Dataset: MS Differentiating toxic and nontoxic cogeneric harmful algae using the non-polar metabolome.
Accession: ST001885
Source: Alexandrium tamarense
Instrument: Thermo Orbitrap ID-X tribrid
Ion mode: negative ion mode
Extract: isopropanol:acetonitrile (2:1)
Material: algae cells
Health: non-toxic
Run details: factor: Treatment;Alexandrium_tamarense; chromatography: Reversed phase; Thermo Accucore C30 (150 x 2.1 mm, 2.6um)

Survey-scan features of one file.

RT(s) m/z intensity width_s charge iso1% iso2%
116 367.231 2.4e5 3 - - -
116 399.218 1.8e5 6 1 26 -
116 455.244 1.8e5 4 - - -
116 659.155 1.7e5 6 - - -
116 899.403 9.3e4 5 1 58 -
117 969.556 3.2e5 3 1 52 -
117 851.447 2.4e5 6 1 52 -
117 739.394 2.3e5 7 1 46 -
117 1043.499 1.2e5 4 1 60 -
117 407.187 1.0e5 6 - - -
117 659.236 9.1e4 11 - - -
117 483.274 9.0e4 6 - - -
117 615.007 8.0e4 30 - - -
118 1299.541 3.5e5 3 1 104 39
118 727.394 1.3e5 9 - - -
118 439.286 1.0e5 5 - - -
118 402.114 1.6e5 6 - - -
118 425.327 1.5e5 9 1 37 -
119 828.567 3.9e5 4 1 49 -
119 417.211 1.7e5 8 - - -
119 762.553 1.5e5 2 - - -
119 547.380 1.5e5 4 1 35 -
119 795.417 1.4e5 3 - - -
119 274.190 3.0e5 4 - - -
119 588.375 2.4e5 5 1 34 -
119 699.381 1.8e5 5 - - -
119 229.196 1.7e5 6 - - -
119 888.969 1.2e5 3 - - -
119 561.327 8.3e4 3 - - -
119 461.364 8.2e4 3 - - -
119 718.954 8.1e4 4 - - -
120 173.436 1.6e5 13 - - -
120 544.290 1.4e5 4 - - -
120 1310.804 1.2e5 4 1 95 -
120 213.015 1.1e5 4 - - -
120 1654.089 1.9e5 3 1 79 51
120 495.334 9.8e4 5 - - -
120 273.017 8.6e4 27 - - -
121 476.302 3.1e5 4 1 31 -
121 1513.099 2.6e5 3 1 74 -
121 648.344 1.5e5 6 1 45 -
121 537.899 8.5e4 2 - - -
121 1305.710 3.6e5 4 1 90 40
121 397.332 2.8e5 4 1 29 -
121 429.286 2.4e5 6 - - -
121 1306.211 2.4e5 3 2 134 -
121 1235.216 1.6e5 3 2 121 -
121 1795.575 1.4e5 3 2 157 -
121 990.532 1.3e5 4 2 171 -
121 771.396 1.2e5 6 - - -
121 1198.752 1.0e5 3 - - -
121 521.290 8.1e4 4 - - -
122 1937.069 1.4e5 2 1 52 -
122 1622.393 9.6e4 2 - - -
122 1550.394 8.3e4 3 2 214 -
123 594.385 4.0e5 5 1 30 -
123 629.348 3.9e5 7 1 54 13
123 618.385 3.5e5 8 1 28 -
123 692.459 2.9e5 4 1 60 -
123 883.452 1.7e5 4 - - -
123 711.501 1.7e5 2 - - -
123 705.241 1.6e5 4 1 53 -
123 425.252 1.5e5 3 - - -
123 879.431 1.3e5 15 - - -
123 445.260 1.0e5 6 - - -
123 645.343 9.0e4 4 - - -
123 769.441 1.8e5 6 1 43 -
123 413.270 1.7e5 3 - - -
123 759.396 1.2e5 5 - - -
123 646.417 9.3e4 4 - - -
124 689.246 3.1e5 4 1 45 -
124 863.483 2.0e5 7 1 58 -
124 339.290 1.4e5 4 - - -
124 1129.543 1.3e5 3 - - -
124 743.341 1.1e5 6 - - -
124 1128.541 1.1e5 3 - - -
124 451.251 9.4e4 3 - - -
124 884.455 8.7e4 5 - - -
124 887.481 8.5e4 15 1 64 -
124 1174.546 8.4e4 3 - - -
125 383.328 2.6e5 4 - - -
125 560.380 2.6e5 3 - - -
125 746.359 1.7e5 6 2 80 -
125 661.485 1.6e5 2 - - -
125 809.436 1.4e5 4 1 63 -
125 401.254 1.0e5 4 - - -
125 692.344 8.9e4 3 - - -
125 756.490 4.2e5 4 1 40 -
125 375.127 3.3e5 3 1 14 -
125 381.247 1.8e5 7 - - -
125 915.383 1.8e5 3 1 84 -
125 773.413 1.8e5 6 1 56 -
125 675.150 1.4e5 3 - - -
125 1113.464 1.3e5 3 1 90 -
125 877.499 1.2e5 3 - - -
125 723.397 1.1e5 5 - - -
125 895.473 1.0e5 6 - - -
125 701.459 8.9e4 5 - - -
125 401.005 8.5e4 6 - - -
126 538.316 5.1e5 5 1 28 -
126 469.285 4.8e5 4 1 25 -
126 515.339 4.3e5 4 1 28 -
126 1279.355 4.0e5 3 1 81 43
126 375.236 4.0e5 3 1 22 -
126 707.161 2.4e5 4 1 44 -
126 275.202 1.7e5 6 - - -
126 875.444 1.3e5 3 - - -
126 458.162 1.2e5 4 - - -
126 367.231 1.1e5 5 - - -
126 589.322 1.0e5 7 - - -
126 893.457 1.0e5 6 - - -
126 833.425 9.1e4 4 - - -
126 790.511 4.3e5 4 1 54 17
126 939.383 2.9e5 3 1 62 -
126 401.235 2.5e5 4 - - -
126 610.473 2.1e5 3 - - -
126 533.305 1.3e5 3 - - -
126 349.236 1.0e5 3 - - -
126 911.505 9.8e4 4 - - -
126 909.489 9.6e4 9 - - -
127 401.164 4.3e5 3 - - -
127 513.311 3.2e5 4 1 30 -
127 557.336 2.9e5 3 - - -
127 928.485 2.2e5 7 - - -
127 987.515 2.0e5 4 1 63 -
127 601.362 1.9e5 3 - - -
127 670.417 1.7e5 4 - - -
127 513.323 1.6e5 4 - - -
127 1263.775 1.4e5 4 1 84 -
127 852.478 1.2e5 4 - - -
127 400.239 1.0e5 2 - - -
127 684.171 9.8e4 4 - - -
127 230.987 8.6e4 25 - - -
127 527.036 8.5e4 6 - - -
127 363.221 8.2e4 3 - - -
127 739.394 8.1e4 4 - - -
127 489.260 5.0e5 3 1 29 -
127 859.451 4.8e5 6 1 46 -
127 489.278 4.0e5 4 1 30 -
127 455.317 3.1e5 4 1 38 -
127 710.505 2.2e5 3 - - -
127 871.565 1.9e5 2 1 62 -
127 875.559 1.8e5 3 - - -
127 156.981 1.7e5 6 - - -
127 1315.536 1.6e5 6 1 88 63
127 791.426 1.5e5 3 1 59 -
127 841.438 1.5e5 3 - - -
127 200.859 1.4e5 7 - - -
127 785.436 1.3e5 4 - - -
127 645.389 1.1e5 3 - - -
127 702.196 1.1e5 3 - - -
127 775.430 1.0e5 3 - - -
127 753.404 1.0e5 11 - - -
127 772.501 1.0e5 4 - - -
127 478.295 9.0e4 4 - - -
127 439.286 8.8e4 8 - - -
127 885.466 8.7e4 4 - - -
128 739.431 4.2e5 8 1 46 -
128 423.291 3.8e5 5 1 32 -
128 669.184 3.7e5 3 1 37 -
128 719.140 3.1e5 3 1 38 42
128 511.269 1.9e5 5 - - -
128 401.270 1.9e5 3 - - -
128 411.348 1.5e5 5 - - -
128 558.192 1.2e5 4 - - -
128 341.212 9.9e4 2 - - -
128 563.032 8.6e4 4 - - -
128 325.184 8.1e4 8 - - -
129 719.257 4.3e5 4 1 47 -
129 501.267 1.9e5 5 - - -
129 523.305 1.6e5 4 - - -
129 713.388 1.5e5 4 - - -
129 429.286 1.5e5 4 - - -
129 987.497 1.3e5 5 1 55 -
129 970.508 1.0e5 9 - - -
129 337.029 1.0e5 4 - - -
129 941.491 8.9e4 6 - - -
129 421.275 8.7e4 2 - - -
129 583.038 8.1e4 16 - - -
129 1305.710 5.2e5 3 1 88 44
129 1005.507 4.8e5 7 1 65 -
129 168.836 4.1e5 4 - - -
129 810.536 3.1e5 3 - - -
129 475.268 2.6e5 6 1 28 -
129 723.417 2.4e5 4 1 45 -
129 172.832 1.5e5 5 - - -
129 800.516 1.3e5 4 - - -
129 308.998 1.2e5 34 - - -
129 715.494 1.2e5 3 - - -
129 409.332 1.0e5 4 - - -
129 630.351 8.9e4 3 - - -
129 1938.074 8.8e4 2 - - -
130 172.830 3.3e5 5 - - -
130 566.105 2.5e5 3 - - -
130 1264.758 1.8e5 4 1 88 -
130 174.829 1.6e5 4 - - -
130 174.827 9.8e4 6 - - -
130 1465.808 9.7e4 3 1 118 -
130 748.368 3.3e5 4 2 60 -
130 903.440 3.3e5 4 1 43 -
